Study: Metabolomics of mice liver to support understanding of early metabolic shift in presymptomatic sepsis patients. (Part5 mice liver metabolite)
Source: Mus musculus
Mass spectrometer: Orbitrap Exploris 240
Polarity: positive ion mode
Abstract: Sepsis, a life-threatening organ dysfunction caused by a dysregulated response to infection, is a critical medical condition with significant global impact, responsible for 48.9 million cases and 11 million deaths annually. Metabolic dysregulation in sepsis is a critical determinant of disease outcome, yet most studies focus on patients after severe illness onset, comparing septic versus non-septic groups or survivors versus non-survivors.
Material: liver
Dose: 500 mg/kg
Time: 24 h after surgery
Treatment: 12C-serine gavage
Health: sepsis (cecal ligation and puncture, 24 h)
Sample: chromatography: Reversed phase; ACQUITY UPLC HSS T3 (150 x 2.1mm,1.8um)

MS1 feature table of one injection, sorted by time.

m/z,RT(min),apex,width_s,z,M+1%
215.103,4.64,3.3e5,3,1,11
331.234,4.64,1.9e5,3,-,-
222.656,4.64,1.5e5,3,-,-
278.117,4.65,7.2e5,3,-,-
287.669,4.65,4.0e5,2,-,-
232.129,4.65,3.9e5,3,-,-
214.119,4.65,3.0e5,3,-,-
268.500,4.65,2.5e5,3,-,-
402.246,4.65,1.5e5,4,-,-
247.129,4.66,1.5e6,3,1,10
86.060,4.66,4.8e5,4,-,-
196.181,4.66,3.5e5,2,-,-
210.112,4.66,1.7e5,10,1,11
118.086,4.68,9.8e5,8,-,-
338.075,4.68,9.7e5,3,1,10
288.659,4.68,5.5e5,3,-,-
576.310,4.68,4.4e5,3,-,-
495.256,4.68,3.4e5,2,1,27
112.050,4.68,3.4e5,4,-,-
383.139,4.68,3.0e5,3,1,18
147.076,4.68,2.0e5,3,-,-
243.134,4.68,1.7e5,2,-,-
586.849,4.68,1.7e5,2,-,-
235.129,4.69,1.4e5,3,-,-
303.166,4.70,6.4e5,3,-,-
582.288,4.70,3.7e5,3,-,-
222.656,4.70,1.9e5,3,-,-
252.123,4.70,1.6e5,12,1,17
117.959,4.71,1.1e6,18,-,-
291.648,4.71,4.7e5,3,-,-
325.148,4.71,2.1e5,3,-,-
307.025,4.72,1.0e6,3,-,-
80.049,4.72,9.7e5,15,-,-
260.197,4.72,7.6e5,3,1,9
309.023,4.72,4.6e5,3,-,-
299.693,4.72,3.0e5,2,2,40
347.028,4.72,2.2e5,2,-,-
202.004,4.72,2.1e5,3,-,-
79.042,4.72,1.9e5,3,-,-
96.044,4.72,1.6e5,43,-,-
240.991,4.72,1.6e5,2,-,-
306.166,4.72,1.4e5,2,-,-
145.037,4.72,1.3e5,2,-,-
222.980,4.72,1.2e5,2,-,-
145.049,4.73,2.4e5,3,-,-
250.144,4.73,1.4e5,9,1,16
215.139,4.74,8.3e5,3,1,11
251.106,4.74,4.8e5,3,-,-
374.240,4.74,1.6e5,3,-,-
258.174,4.74,1.3e5,5,-,-
86.096,4.76,5.0e5,3,-,-
74.096,4.76,2.7e5,3,-,-
372.142,4.76,2.1e5,2,-,-
500.319,4.77,5.6e5,3,2,53
219.712,4.78,1.5e6,3,2,24
443.801,4.78,8.5e5,3,2,46
296.203,4.78,3.8e5,3,3,49
265.182,4.78,2.5e5,3,-,-
267.134,4.78,2.5e5,3,-,-
158.154,4.78,1.7e5,12,-,-
286.187,4.78,1.6e5,2,-,-
300.084,4.79,5.6e5,3,-,-
377.197,4.79,3.0e5,3,-,-
166.072,4.79,2.3e5,3,-,-
202.107,4.79,1.9e5,3,-,-
479.757,4.79,1.7e5,3,-,-
303.145,4.80,8.9e5,3,1,15
233.113,4.80,5.6e5,3,-,-
97.028,4.80,5.4e5,3,-,-
278.676,4.80,3.8e5,3,2,21
227.032,4.80,2.6e5,3,-,-
167.091,4.80,2.5e5,46,-,-
398.221,4.80,1.3e5,2,-,-
361.041,4.80,1.3e5,2,-,-
72.044,4.81,4.3e5,3,-,-
114.055,4.81,3.7e5,3,-,-
488.265,4.81,3.2e5,3,2,43
290.135,4.81,2.3e5,3,-,-
407.207,4.81,2.2e5,2,-,-
229.155,4.81,2.0e5,4,-,-
276.156,4.81,1.8e5,4,-,-
314.665,4.81,1.8e5,2,-,-
408.711,4.83,1.1e6,3,2,39
245.161,4.83,5.4e5,2,-,-
302.182,4.83,4.2e5,3,3,46
236.128,4.83,3.3e5,11,1,14
452.770,4.83,2.8e5,3,2,35
279.137,4.83,1.4e5,4,-,-
261.661,4.84,3.8e5,4,2,31
445.277,4.84,2.1e5,3,-,-
156.138,4.84,2.0e5,4,-,-
264.101,4.84,1.3e5,3,-,-
238.093,4.85,5.2e5,3,-,-
89.964,4.85,2.9e5,49,-,-
416.262,4.85,1.9e5,3,-,-
260.075,4.85,1.4e5,3,-,-
386.113,4.86,3.6e5,3,-,-
215.103,4.86,2.8e5,4,-,-
311.124,4.86,2.2e5,3,-,-
359.265,4.86,1.8e5,3,-,-
252.159,4.87,9.5e5,7,1,15
118.086,4.87,9.4e5,18,-,-
407.251,4.87,6.3e5,3,2,38
205.118,4.87,4.7e5,4,-,-
74.096,4.87,3.0e5,16,-,-
212.206,4.89,1.5e5,4,2,34
358.712,4.90,2.2e5,3,-,-
293.693,4.90,2.1e5,2,-,-
172.133,4.90,1.6e5,3,-,-
271.065,4.91,5.3e5,3,-,-
217.118,4.91,4.5e5,3,-,-
217.057,4.91,3.2e5,3,-,-
345.225,4.91,3.0e5,3,-,-
174.051,4.91,2.4e5,3,-,-
322.204,4.91,2.2e5,3,-,-
254.038,4.91,1.7e5,3,-,-
164.057,4.92,1.1e6,3,-,-
165.041,4.92,4.3e5,3,-,-
359.240,4.92,2.3e5,3,-,-
186.039,4.92,2.1e5,3,-,-
451.738,4.92,1.9e5,3,-,-
404.175,4.92,1.7e5,3,-,-
154.050,4.93,1.4e6,3,-,-
175.048,4.93,8.2e5,4,-,-
260.197,4.93,5.8e5,3,-,-
69.045,4.93,4.6e5,20,-,-
168.066,4.93,4.3e5,4,-,-
74.060,4.93,2.7e5,37,-,-
323.193,4.93,2.2e5,3,-,-
166.050,4.93,1.6e5,4,-,-
406.172,4.93,1.3e5,3,-,-
253.118,4.95,7.9e5,3,-,-
238.144,4.95,2.8e5,14,-,-
311.665,4.95,2.7e5,3,-,-
430.241,4.95,1.6e5,2,-,-
291.672,4.95,1.6e5,3,-,-
389.203,4.96,1.6e5,3,-,-
270.156,4.96,1.3e5,3,-,-
176.092,4.97,1.8e5,3,-,-
482.236,4.98,1.2e6,3,1,20
292.133,4.98,1.5e5,3,-,-
445.241,4.99,1.1e6,4,3,73
239.103,4.99,9.8e5,3,-,-
117.959,4.99,8.6e5,14,-,-
385.129,4.99,7.8e5,3,-,-
478.108,4.99,5.8e5,3,-,-
667.358,4.99,4.1e5,3,2,72
463.214,4.99,1.6e5,3,3,59
86.096,5.00,1.3e6,3,-,-
139.050,5.00,9.1e5,3,-,-
322.107,5.00,2.9e5,3,-,-
291.119,5.00,2.3e5,3,-,-
244.129,5.00,2.0e5,3,-,-
246.206,5.00,1.7e5,2,-,-
273.108,5.00,1.4e5,3,-,-
268.104,5.02,7.6e5,3,-,-
467.267,5.02,2.4e5,3,2,46
147.047,5.02,2.2e5,3,-,-
263.124,5.02,1.6e5,3,-,-
436.272,5.03,3.6e5,3,-,-
406.713,5.03,2.8e5,2,-,-
340.198,5.03,1.3e5,3,-,-
253.505,5.04,1.2e6,3,3,44
374.719,5.04,5.0e5,3,2,40
387.272,5.04,3.3e5,3,-,-
359.265,5.04,1.7e5,3,-,-
437.251,5.04,1.6e5,3,-,-
317.182,5.04,1.5e5,3,-,-
444.229,5.05,9.1e5,3,2,52
513.794,5.05,7.5e5,3,2,48
515.192,5.05,6.5e5,3,-,-
359.240,5.05,6.1e5,3,1,15
471.220,5.05,3.7e5,3,-,-
358.712,5.05,3.6e5,3,-,-
459.268,5.05,2.9e5,3,-,-
276.144,5.05,2.5e5,3,-,-
446.272,5.05,1.8e5,3,-,-
365.149,5.05,1.5e5,3,-,-
310.176,5.06,1.3e6,7,1,17
153.066,5.06,1.1e6,3,1,8
575.125,5.06,1.1e6,3,1,21
80.049,5.06,7.2e5,28,-,-
274.176,5.06,6.7e5,4,-,-
138.043,5.06,5.9e5,4,-,-
369.013,5.06,5.0e5,3,-,-
599.091,5.06,4.0e5,3,1,23
313.126,5.06,2.5e5,4,1,13
409.219,5.06,2.1e5,2,-,-
258.145,5.06,2.0e5,4,-,-
457.154,5.06,1.4e5,3,-,-
442.769,5.07,8.6e5,3,2,49
417.246,5.07,4.2e5,3,1,15
217.118,5.07,3.5e5,2,-,-
375.235,5.07,1.8e5,5,-,-
416.287,5.07,1.7e5,3,-,-
388.256,5.07,1.5e5,3,-,-
345.225,5.08,2.5e5,3,-,-
542.623,5.08,2.4e5,3,3,94
316.187,5.08,2.2e5,3,-,-
201.123,5.08,1.7e5,3,-,-
502.786,5.08,1.3e5,3,2,58
627.175,5.09,5.9e5,3,1,25
315.089,5.09,1.4e5,3,-,-
479.256,5.09,1.3e5,3,-,-
411.235,5.11,1.3e6,3,1,18
288.203,5.11,1.1e6,3,-,-
222.079,5.11,8.0e5,3,-,-
269.113,5.11,3.0e5,3,-,-
359.265,5.11,2.2e5,3,-,-
326.182,5.12,5.8e5,3,-,-
490.599,5.12,5.2e5,3,3,65
284.099,5.12,4.5e5,3,-,-
152.057,5.12,4.1e5,3,-,-
199.180,5.12,3.3e5,6,1,13
86.096,5.13,1.3e6,3,-,-
508.288,5.13,8.3e5,3,1,26
189.123,5.13,7.9e5,3,-,-
331.198,5.13,2.8e5,3,-,-
302.135,5.13,2.5e5,3,-,-
284.124,5.13,2.4e5,3,-,-
332.182,5.13,2.2e5,3,-,-
254.647,5.13,2.0e5,2,-,-
342.127,5.13,1.6e5,3,-,-
221.642,5.14,6.4e5,3,-,-
401.214,5.14,5.7e5,3,1,17
430.230,5.14,2.9e5,3,-,-
348.070,5.14,2.4e5,3,-,-
144.065,5.14,1.9e5,4,-,-
225.121,5.14,1.7e5,3,-,-
363.170,5.14,1.6e5,2,-,-
347.229,5.14,1.5e5,3,-,-
89.060,5.15,8.9e5,3,1,4
280.129,5.15,3.4e5,3,-,-
173.078,5.15,2.5e5,3,-,-
246.145,5.15,2.4e5,3,-,-
168.123,5.15,1.8e5,3,-,-
133.086,5.15,1.8e5,3,-,-
409.220,5.15,1.5e5,3,-,-
588.310,5.15,1.4e5,3,-,-
385.730,5.15,1.2e5,3,-,-
296.124,5.16,2.2e5,3,-,-
241.118,5.16,2.2e5,3,-,-
317.218,5.16,2.1e5,3,-,-
230.620,5.16,1.9e5,3,-,-
258.145,5.16,1.5e5,3,-,-
240.134,5.16,1.4e5,3,-,-
318.166,5.16,1.3e5,3,-,-
159.029,5.18,7.6e5,3,-,-
330.201,5.18,3.8e5,3,2,32
259.079,5.18,2.4e5,3,-,-
219.086,5.18,2.1e5,3,-,-
201.076,5.18,1.5e5,2,-,-
293.113,5.19,4.9e5,3,1,14
292.169,5.19,4.9e5,3,-,-
90.055,5.19,3.5e5,3,-,-
499.288,5.19,3.1e5,3,-,-
114.055,5.19,2.4e5,3,-,-
275.075,5.19,2.2e5,3,-,-
215.660,5.19,1.5e5,3,-,-
203.102,5.19,1.3e5,3,-,-
371.685,5.19,1.3e5,3,-,-
166.050,5.20,8.5e5,3,-,-
117.959,5.20,8.1e5,65,-,-
253.118,5.20,8.1e5,3,1,16
595.783,5.20,4.9e5,3,2,60
243.183,5.20,4.0e5,3,2,25
271.092,5.20,3.8e5,3,-,-
236.128,5.20,2.8e5,9,1,15
334.690,5.20,2.6e5,3,2,32
485.359,5.20,2.0e5,3,-,-
566.302,5.20,1.3e5,3,3,92
99.044,5.21,5.4e5,3,-,-
308.158,5.21,2.5e5,3,2,26
539.941,5.21,2.2e5,4,3,76
799.394,5.21,2.2e5,3,-,-
452.617,5.21,2.1e5,3,3,105
387.272,5.21,1.9e5,3,-,-
678.422,5.21,1.6e5,3,-,-
411.192,5.21,1.3e5,3,2,64
359.240,5.22,9.3e5,3,1,16
556.309,5.22,8.9e5,3,1,28
535.218,5.22,5.1e5,3,1,24
244.191,5.22,3.7e5,2,-,-
388.219,5.22,2.6e5,3,-,-
310.140,5.23,1.4e6,3,1,15
208.133,5.23,1.1e6,5,1,13
392.264,5.23,2.9e5,3,2,37
331.234,5.23,1.7e5,3,-,-
292.129,5.23,1.7e5,3,-,-
644.300,5.23,1.2e5,3,-,-
86.096,5.24,1.4e6,3,-,-
72.081,5.24,9.4e5,3,-,-
211.105,5.24,6.3e5,3,-,-
509.312,5.24,1.6e5,3,-,-
823.922,5.25,9.7e5,3,2,84
548.804,5.25,4.2e5,3,2,52
567.590,5.25,3.3e5,3,3,73
152.057,5.25,2.6e5,3,-,-
239.648,5.25,2.0e5,3,-,-
556.944,5.25,2.0e5,3,3,76
272.190,5.25,1.5e5,3,-,-
219.134,5.27,1.0e6,3,-,-
553.298,5.27,3.4e5,3,-,-
283.129,5.27,3.0e5,3,-,-
120.065,5.27,1.3e5,3,-,-
415.719,5.28,4.2e5,3,2,41
260.161,5.28,4.2e5,3,-,-
165.031,5.28,2.4e5,8,-,-
432.257,5.28,2.0e5,3,-,-
282.142,5.28,1.9e5,3,-,-
379.761,5.28,1.5e5,2,2,40
171.113,5.28,1.5e5,3,-,-
357.213,5.28,1.3e5,3,-,-
413.138,5.29,4.6e5,3,-,-
260.197,5.29,3.8e5,3,-,-
462.220,5.29,2.9e5,3,-,-
283.176,5.29,2.3e5,3,-,-
758.343,5.29,1.6e5,3,-,-
551.312,5.29,1.5e5,3,-,-
223.118,5.30,1.0e6,23,-,-
867.438,5.30,4.6e5,3,2,85
245.100,5.30,4.2e5,22,-,-
346.197,5.30,3.9e5,3,-,-
596.600,5.30,2.1e5,3,3,79
120.081,5.30,1.7e5,3,-,-
333.192,5.30,1.5e5,3,-,-
431.225,5.30,1.3e5,3,-,-
235.111,5.31,1.3e6,3,1,9
392.203,5.31,5.6e5,3,3,53
533.236,5.31,3.5e5,3,-,-
132.102,5.31,2.6e5,3,-,-
387.272,5.31,2.4e5,3,-,-
587.800,5.31,1.8e5,3,2,64
544.345,5.31,1.7e5,3,-,-
245.150,5.32,5.3e5,3,2,21
488.283,5.32,5.2e5,3,1,34
402.246,5.32,4.2e5,3,1,14
320.175,5.32,3.4e5,3,-,-
239.137,5.32,3.3e5,3,-,-
501.231,5.33,1.5e6,3,-,-
192.138,5.33,8.2e5,4,1,14
302.196,5.33,5.0e5,3,-,-
430.277,5.33,2.8e5,3,-,-
480.282,5.33,2.3e5,3,-,-
277.164,5.33,1.9e5,3,-,-
323.039,5.34,1.1e6,3,1,11
569.159,5.34,8.8e5,3,-,-
591.141,5.34,8.4e5,3,-,-
133.049,5.34,6.5e5,3,-,-
297.108,5.34,4.3e5,3,-,-
154.025,5.34,2.9e5,3,-,-
136.014,5.34,2.6e5,3,-,-
154.038,5.34,2.1e5,3,-,-
193.131,5.34,2.0e5,3,-,-
385.008,5.34,2.0e5,3,-,-
300.701,5.34,1.9e5,3,-,-
229.663,5.34,1.5e5,5,-,-
329.120,5.34,1.5e5,3,-,-
417.198,5.34,1.5e5,3,-,-
115.039,5.34,1.4e5,3,-,-
316.126,5.34,1.3e5,3,-,-
294.145,5.36,1.3e6,3,1,14
201.123,5.36,5.2e5,3,-,-
363.753,5.36,3.4e5,3,2,34
235.658,5.36,2.8e5,3,-,-
311.124,5.36,2.5e5,3,-,-
723.415,5.36,2.4e5,2,-,-
293.113,5.36,1.8e5,3,-,-
118.086,5.37,9.7e5,8,-,-
441.251,5.37,7.7e5,3,2,49
352.198,5.37,4.9e5,3,-,-
279.134,5.37,4.4e5,3,-,-
389.170,5.37,2.3e5,3,-,-
440.176,5.37,2.0e5,3,-,-
276.181,5.38,6.9e5,3,1,16
591.656,5.38,3.6e5,3,3,106
250.144,5.38,2.4e5,7,1,16
444.244,5.38,2.2e5,3,-,-
421.193,5.38,2.1e5,3,-,-
416.262,5.38,1.7e5,3,-,-
368.549,5.38,1.3e5,3,-,-
488.247,5.38,1.3e5,3,-,-
303.145,5.39,5.0e5,3,1,17
150.055,5.39,4.0e5,3,-,-
509.272,5.39,3.5e5,3,-,-
443.993,5.39,2.5e5,3,2,39
596.304,5.39,2.4e5,3,1,27
332.170,5.39,2.3e5,5,1,21
298.656,5.39,2.2e5,3,-,-
136.062,5.39,2.1e5,4,-,-
403.220,5.39,1.7e5,3,-,-
276.108,5.39,1.7e5,10,-,-
230.139,5.39,1.6e5,3,-,-
590.856,5.39,1.3e5,3,2,71
182.081,5.39,1.3e5,3,-,-
101.060,5.39,1.3e5,8,-,-
294.181,5.40,8.5e5,3,1,16
485.359,5.41,9.3e5,3,1,30
411.745,5.41,5.1e5,3,2,47
359.265,5.41,1.4e5,3,-,-
